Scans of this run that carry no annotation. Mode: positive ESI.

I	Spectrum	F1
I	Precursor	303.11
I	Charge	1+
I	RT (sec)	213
n, peak_mz, relative abundance
1, 241.0730, 73
2, 269.0677, 329
3, 270.0712, 89
4, 287.0782, 1000
5, 288.0814, 269
6, 289.0845, 21

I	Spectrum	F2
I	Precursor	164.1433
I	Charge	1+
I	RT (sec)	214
n, peak_mz, relative abundance
1, 55.9350, 69
2, 72.9376, 131
3, 84.9599, 31
4, 90.9479, 91
5, 93.0702, 22
6, 100.0243, 13
7, 107.0854, 14
8, 107.9507, 13
9, 113.9638, 567
10, 123.0445, 20
11, 131.9741, 180
12, 135.9450, 13
13, 140.9726, 23
14, 164.1431, 1000

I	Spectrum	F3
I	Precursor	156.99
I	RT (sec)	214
n, peak_mz, relative abundance
1, 53.9397, 61
2, 72.9376, 48
3, 74.9380, 261
4, 78.9975, 110
5, 92.9483, 104
6, 97.0078, 302
7, 106.9921, 665
8, 110.0714, 58
9, 113.9638, 40
10, 115.9641, 896
11, 125.0025, 1000
12, 126.9552, 89
13, 133.9499, 51
14, 133.9744, 211

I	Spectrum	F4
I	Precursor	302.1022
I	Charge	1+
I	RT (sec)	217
n, peak_mz, relative abundance
1, 241.0731, 59
2, 269.0678, 273
3, 270.0717, 20
4, 286.0713, 30
5, 287.0782, 960
6, 288.0821, 84
7, 302.1019, 1000

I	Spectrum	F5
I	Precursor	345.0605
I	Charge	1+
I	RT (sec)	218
n, peak_mz, relative abundance
1, 114.0920, 24
2, 285.0386, 88
3, 313.0338, 1000
4, 313.0706, 36
5, 314.0392, 112
6, 315.0114, 122
7, 329.0292, 37
8, 330.0366, 932
9, 331.0401, 66
10, 345.0599, 755

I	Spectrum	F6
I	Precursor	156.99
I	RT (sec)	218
n, peak_mz, relative abundance
1, 53.9397, 61
2, 72.9375, 41
3, 74.9380, 278
4, 78.9975, 107
5, 92.9485, 102
6, 97.0079, 291
7, 106.9921, 606
8, 110.0714, 47
9, 113.9637, 47
10, 114.9653, 38
11, 115.9641, 1000
12, 125.0025, 953
13, 126.9553, 81
14, 133.9745, 241

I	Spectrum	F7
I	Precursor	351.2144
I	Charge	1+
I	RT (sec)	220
n, peak_mz, relative abundance
1, 81.0701, 60
2, 91.0543, 58
3, 93.0699, 65
4, 95.0856, 79
5, 111.0415, 91
6, 319.1873, 215
7, 351.2142, 1000

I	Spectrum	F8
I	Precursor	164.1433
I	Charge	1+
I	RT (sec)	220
n, peak_mz, relative abundance
1, 55.9351, 55
2, 64.0277, 73
3, 72.9375, 126
4, 90.9480, 99
5, 93.0701, 14
6, 100.0245, 36
7, 107.0854, 24
8, 113.9638, 529
9, 119.0854, 26
10, 120.1019, 24
11, 123.0437, 37
12, 123.9546, 28
13, 131.9742, 151
14, 164.1429, 1000

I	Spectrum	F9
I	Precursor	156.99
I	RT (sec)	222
n, peak_mz, relative abundance
1, 53.9397, 56
2, 72.9376, 39
3, 74.9380, 300
4, 78.9975, 111
5, 92.9484, 102
6, 97.0079, 280
7, 106.9921, 679
8, 110.0713, 54
9, 113.9636, 52
10, 115.9641, 1000
11, 125.0025, 961
12, 126.9553, 92
13, 133.9499, 49
14, 133.9745, 254

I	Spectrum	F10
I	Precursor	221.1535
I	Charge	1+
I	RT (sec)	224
n, peak_mz, relative abundance
1, 67.0549, 230
2, 79.0547, 311
3, 81.0705, 183
4, 91.0544, 243
5, 93.0702, 1000
6, 105.0701, 137
7, 107.0859, 291
8, 119.0855, 302
9, 121.1012, 288
10, 161.1325, 367
11, 174.9848, 156
12, 175.1483, 135
13, 185.1322, 172
14, 221.1537, 216

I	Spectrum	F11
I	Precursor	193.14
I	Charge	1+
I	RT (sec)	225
n, peak_mz, relative abundance
1, 72.0449, 40
2, 100.0760, 78
3, 119.0492, 1000
4, 120.0525, 164
5, 193.1416, 125

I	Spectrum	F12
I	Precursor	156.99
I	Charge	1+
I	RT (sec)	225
n, peak_mz, relative abundance
1, 53.9398, 75
2, 72.9376, 44
3, 74.9380, 322
4, 78.9975, 107
5, 92.9484, 116
6, 97.0079, 283
7, 106.9921, 600
8, 110.0714, 52
9, 113.9636, 46
10, 115.9642, 1000
11, 125.0025, 978
12, 126.9554, 75
13, 133.9501, 49
14, 133.9745, 234

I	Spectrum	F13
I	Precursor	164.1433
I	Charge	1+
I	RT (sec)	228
n, peak_mz, relative abundance
1, 55.9351, 45
2, 72.9376, 149
3, 84.9599, 29
4, 90.9480, 82
5, 95.0490, 22
6, 100.0248, 41
7, 107.0854, 36
8, 107.9507, 22
9, 113.9638, 639
10, 119.0855, 23
11, 123.9542, 24
12, 131.9741, 167
13, 133.9529, 24
14, 164.1430, 1000

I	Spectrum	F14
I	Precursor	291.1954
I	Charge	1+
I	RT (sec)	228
n, peak_mz, relative abundance
1, 57.0342, 680
2, 67.0547, 501
3, 79.0547, 493
4, 81.0703, 937
5, 91.0545, 485
6, 93.0702, 656
7, 107.0858, 533
8, 109.0648, 688
9, 117.0698, 483
10, 119.0855, 633
11, 131.0854, 624
12, 135.0802, 1000
13, 145.1012, 521
14, 147.0802, 542

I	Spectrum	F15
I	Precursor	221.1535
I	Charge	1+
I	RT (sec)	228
n, peak_mz, relative abundance
1, 67.0547, 217
2, 79.0547, 307
3, 81.0703, 145
4, 91.0545, 193
5, 93.0702, 1000
6, 95.0859, 204
7, 107.0857, 297
8, 119.0856, 334
9, 121.1012, 298
10, 147.1170, 138
11, 161.1324, 279
12, 174.9844, 153
13, 185.1321, 183
14, 221.1530, 205

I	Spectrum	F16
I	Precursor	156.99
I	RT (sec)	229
n, peak_mz, relative abundance
1, 53.9397, 50
2, 72.9376, 47
3, 74.9380, 290
4, 78.9974, 95
5, 92.9483, 108
6, 97.0078, 269
7, 106.9921, 589
8, 110.0714, 44
9, 113.9639, 42
10, 115.9641, 1000
11, 125.0025, 936
12, 126.9553, 79
13, 133.9500, 36
14, 133.9744, 223

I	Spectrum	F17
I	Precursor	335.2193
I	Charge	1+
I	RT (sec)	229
n, peak_mz, relative abundance
1, 63.0566, 12
2, 65.8959, 10
3, 95.0863, 10
4, 147.0800, 44
5, 148.0831, 20
6, 163.1115, 23
7, 226.7803, 11
8, 335.2188, 1000

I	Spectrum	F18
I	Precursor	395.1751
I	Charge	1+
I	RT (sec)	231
n, peak_mz, relative abundance
1, 98.0966, 1000
2, 99.0999, 46
3, 182.1535, 161
4, 311.1166, 508
5, 312.1192, 42

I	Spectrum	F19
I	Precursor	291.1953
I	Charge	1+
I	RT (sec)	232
n, peak_mz, relative abundance
1, 57.0341, 546
2, 67.0547, 381
3, 79.0546, 402
4, 81.0704, 798
5, 91.0544, 323
6, 93.0701, 359
7, 95.0857, 345
8, 107.0857, 439
9, 109.0650, 715
10, 119.0857, 392
11, 131.0855, 507
12, 135.0804, 1000
13, 145.1008, 438
14, 147.0807, 542

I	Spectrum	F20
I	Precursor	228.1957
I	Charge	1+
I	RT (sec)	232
n, peak_mz, relative abundance
1, 55.0547, 143
2, 67.0548, 365
3, 69.0703, 204
4, 81.0702, 402
5, 83.0860, 387
6, 93.0701, 118
7, 95.0858, 1000
8, 97.1015, 206
9, 109.1012, 729
10, 119.0853, 132
11, 133.1009, 132
12, 175.1479, 256
13, 184.1327, 94
14, 212.0655, 367

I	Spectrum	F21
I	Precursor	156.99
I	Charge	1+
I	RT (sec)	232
n, peak_mz, relative abundance
1, 53.9397, 58
2, 72.9376, 40
3, 74.9380, 293
4, 78.9974, 101
5, 92.9484, 95
6, 97.0078, 260
7, 106.9921, 605
8, 110.0713, 52
9, 113.9638, 46
10, 115.9641, 1000
11, 125.0024, 982
12, 126.9553, 75
13, 133.9499, 40
14, 133.9744, 226

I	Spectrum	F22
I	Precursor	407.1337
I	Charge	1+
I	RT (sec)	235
n, peak_mz, relative abundance
1, 53.9478, 41
2, 67.0547, 229
3, 81.0700, 48
4, 85.0653, 1000
5, 95.0858, 52
6, 103.0756, 340
7, 109.1009, 41
8, 121.1008, 51
9, 127.0751, 60
10, 145.0859, 166
11, 180.8743, 36
12, 255.0592, 47
13, 263.0542, 52

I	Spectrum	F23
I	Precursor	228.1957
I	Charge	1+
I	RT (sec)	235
n, peak_mz, relative abundance
1, 55.0549, 207
2, 67.0548, 303
3, 69.0705, 197
4, 81.0703, 435
5, 83.0859, 417
6, 93.0701, 110
7, 95.0859, 1000
8, 97.1015, 217
9, 109.1014, 570
10, 119.0855, 100
11, 123.1169, 85
12, 133.1013, 144
13, 175.1481, 199
14, 212.0653, 161

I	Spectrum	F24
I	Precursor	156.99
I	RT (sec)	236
n, peak_mz, relative abundance
1, 53.9397, 47
2, 57.0705, 72
3, 72.9376, 47
4, 74.9380, 300
5, 78.9975, 76
6, 92.9484, 99
7, 97.0079, 220
8, 102.0916, 310
9, 106.9921, 517
10, 113.9637, 45
11, 115.9642, 1000
12, 125.0025, 762
13, 126.9555, 59
14, 133.9745, 217

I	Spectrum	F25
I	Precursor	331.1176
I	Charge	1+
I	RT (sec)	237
n, peak_mz, relative abundance
1, 121.0648, 1000
2, 149.0600, 46
3, 177.0549, 22
4, 181.0495, 240
5, 182.0531, 25
6, 242.8242, 22
7, 257.1167, 393
8, 285.1112, 121
9, 285.8523, 107
10, 305.9065, 21

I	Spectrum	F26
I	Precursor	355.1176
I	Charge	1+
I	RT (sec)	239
n, peak_mz, relative abundance
1, 64.0815, 223
2, 135.0439, 937
3, 137.0596, 389
4, 160.0516, 1000
5, 161.0587, 135
6, 177.0538, 178
7, 185.0591, 118
8, 203.0700, 244
9, 219.0804, 112
10, 247.0749, 117
11, 277.0849, 129
12, 304.0726, 110
13, 305.0797, 228
14, 319.0959, 212

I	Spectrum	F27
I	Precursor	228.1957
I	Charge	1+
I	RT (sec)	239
n, peak_mz, relative abundance
1, 55.0548, 194
2, 67.0549, 450
3, 69.0703, 208
4, 81.0702, 423
5, 83.0859, 465
6, 93.0703, 93
7, 95.0858, 1000
8, 97.1013, 199
9, 109.1014, 729
10, 119.0854, 84
11, 123.1171, 162
12, 133.1009, 79
13, 175.1481, 144
14, 212.0650, 308

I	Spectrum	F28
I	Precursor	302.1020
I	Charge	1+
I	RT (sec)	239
n, peak_mz, relative abundance
1, 64.0294, 64
2, 64.0331, 152
3, 269.0676, 62
4, 272.0539, 138
5, 287.0781, 1000
6, 288.0808, 59
7, 302.1020, 523

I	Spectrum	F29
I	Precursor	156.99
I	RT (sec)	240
n, peak_mz, relative abundance
1, 53.9398, 59
2, 74.9380, 300
3, 78.9975, 92
4, 92.9484, 116
5, 97.0078, 257
6, 102.0916, 76
7, 106.9921, 600
8, 110.0714, 44
9, 113.9637, 45
10, 114.9664, 37
11, 115.9641, 1000
12, 125.0025, 902
13, 126.9554, 75
14, 133.9745, 227

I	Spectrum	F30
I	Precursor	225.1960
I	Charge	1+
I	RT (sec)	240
n, peak_mz, relative abundance
1, 55.0548, 31
2, 61.0402, 93
3, 83.0859, 141
4, 100.1123, 876
5, 101.1156, 32
6, 143.1177, 189
7, 156.9754, 23
8, 178.9564, 19
9, 225.1959, 1000

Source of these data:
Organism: Euphorbiaceae
Mass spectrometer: Q-Exactive Plus
Preparation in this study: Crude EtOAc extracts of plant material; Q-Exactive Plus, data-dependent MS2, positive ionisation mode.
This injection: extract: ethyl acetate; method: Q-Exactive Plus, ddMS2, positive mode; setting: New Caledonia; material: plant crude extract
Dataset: New Caledonian Euphorbiaceae part1
Keywords: euphorbiaceae, new-caledonia
Repository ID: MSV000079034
